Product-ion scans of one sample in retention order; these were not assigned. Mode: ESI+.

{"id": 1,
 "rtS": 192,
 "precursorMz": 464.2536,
 "peak_mz": [464.252,120.077],
 "int": [100.00,10.35]}

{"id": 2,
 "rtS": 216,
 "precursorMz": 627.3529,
 "peak_mz": [624.033,625.035,533.312,542.010,457.988,479.998,235.118,484.787,423.204,623.023,585.362,110.072,477.992,533.818,209.137,334.199,395.987,353.213,236.118,586.368,560.013,304.171,201.124],
 "int": [100.00,22.79,13.78,9.01,7.61,7.13,6.41,5.65,5.57,5.53,5.45,5.09,5.09,4.24,4.04,3.96,3.96,3.85,3.77,3.77,3.60,3.56,3.20]}

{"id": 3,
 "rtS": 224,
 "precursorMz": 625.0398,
 "peak_mz": [622.029,623.032,540.007,558.017,477.990,475.995,393.972,455.989],
 "int": [100.00,16.82,11.70,4.07,4.06,2.53,2.24,2.19]}

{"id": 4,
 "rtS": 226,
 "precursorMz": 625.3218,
 "peak_mz": [622.029,623.032,540.007,477.991,558.016,475.994,393.972,455.987,541.009,413.978],
 "int": [100.00,26.59,11.49,4.48,3.84,3.43,2.78,2.62,2.28,2.06]}

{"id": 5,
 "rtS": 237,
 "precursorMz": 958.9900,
 "peak_mz": [430.233,431.234,313.150,246.146,333.178,295.142,216.100,543.314,101.070,446.243,375.199,622.026,262.123,329.180,228.139,314.149,543.266,413.205],
 "int": [100.00,19.18,14.25,14.11,10.74,10.43,10.18,8.12,8.06,7.87,7.43,6.81,6.68,6.62,6.43,5.81,5.44,4.93]}

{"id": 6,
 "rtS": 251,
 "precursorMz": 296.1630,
 "peak_mz": [124.076,211.124,285.159,125.083,164.071,110.060,269.129,136.075,225.140,96.081,283.144,212.128,271.145,286.161,180.102,224.132,270.136,166.085,284.149,239.156,272.145,210.118,282.136,165.076,83.087,132.078,226.147,134.095,196.109,223.119,80.048,209.113,81.058,148.075,121.091,126.091],
 "int": [100.00,48.90,48.58,39.18,35.47,32.03,24.90,23.72,21.72,19.04,16.13,14.82,14.56,11.32,9.80,7.60,7.34,7.09,6.74,6.26,6.17,6.04,5.94,5.88,4.96,4.20,4.13,3.81,3.56,3.50,3.47,3.40,3.27,3.21,3.15,2.89]}

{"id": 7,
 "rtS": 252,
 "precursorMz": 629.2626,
 "peak_mz": [506.196,629.267,399.123,343.166,381.116,622.026,401.136,507.199,524.206,400.128,382.117,505.197,402.138,623.034,591.312,344.166,383.114,525.212,508.215,626.330,140.071,462.213,480.194],
 "int": [100.00,81.45,49.15,29.00,27.88,24.77,22.69,20.91,20.79,19.12,9.78,9.56,9.11,8.67,7.54,7.15,6.82,6.32,6.15,5.09,4.86,4.64,4.25]}

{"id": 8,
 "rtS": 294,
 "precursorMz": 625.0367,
 "peak_mz": [622.029,623.032,540.005,477.990,558.018,475.994,393.970],
 "int": [100.00,17.88,10.11,3.73,3.25,2.30,2.29]}

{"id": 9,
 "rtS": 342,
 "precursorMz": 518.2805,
 "peak_mz": [431.247,449.259,467.269,413.236,432.250,450.259,395.228,495.261,414.241,468.272,477.255,496.268,465.251,396.233,451.264,429.231,447.238,397.231,433.254,464.234,463.284,415.231,469.279,430.240],
 "int": [100.00,83.25,67.87,59.67,26.22,24.19,21.37,15.92,14.54,13.79,9.52,7.88,6.70,5.55,5.29,3.93,3.67,3.56,3.33,3.28,2.45,2.17,2.15,2.08]}

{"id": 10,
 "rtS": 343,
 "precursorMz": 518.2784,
 "peak_mz": [465.253,447.242,429.232,431.248,448.241,449.257,467.267,466.254,413.240,411.221,430.237,450.260,395.225,495.262,412.230,432.253,414.236,468.261,475.237,464.248,396.233,451.232,515.320,337.253,469.251,133.100,415.249],
 "int": [100.00,91.41,69.43,26.39,25.29,19.57,16.39,16.00,15.28,12.18,11.68,6.37,5.98,5.12,5.09,5.07,4.37,4.01,3.13,3.10,2.49,2.44,2.27,2.19,2.19,2.10,2.10]}

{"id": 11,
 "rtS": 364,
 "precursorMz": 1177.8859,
 "peak_mz": [357.280,358.283,375.290,785.593,786.597,339.269,376.293,359.286,767.582,393.301],
 "int": [100.00,26.15,18.01,13.56,7.34,6.16,4.73,3.35,2.62,2.07]}

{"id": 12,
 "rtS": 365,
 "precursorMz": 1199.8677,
 "peak_mz": [415.283,413.267,416.286,807.574,433.293,414.270,808.578,417.289,434.297,809.581,357.280],
 "int": [100.00,39.45,26.39,18.71,13.42,10.93,10.48,4.04,3.63,2.94,2.15]}

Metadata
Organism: Acinonyx jubatus
MS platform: maXis
Preparation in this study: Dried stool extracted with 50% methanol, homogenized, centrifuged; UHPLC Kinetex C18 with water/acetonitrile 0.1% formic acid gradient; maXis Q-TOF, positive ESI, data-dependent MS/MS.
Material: feces
Health: healthy
Time: day 6 of diet change
Study: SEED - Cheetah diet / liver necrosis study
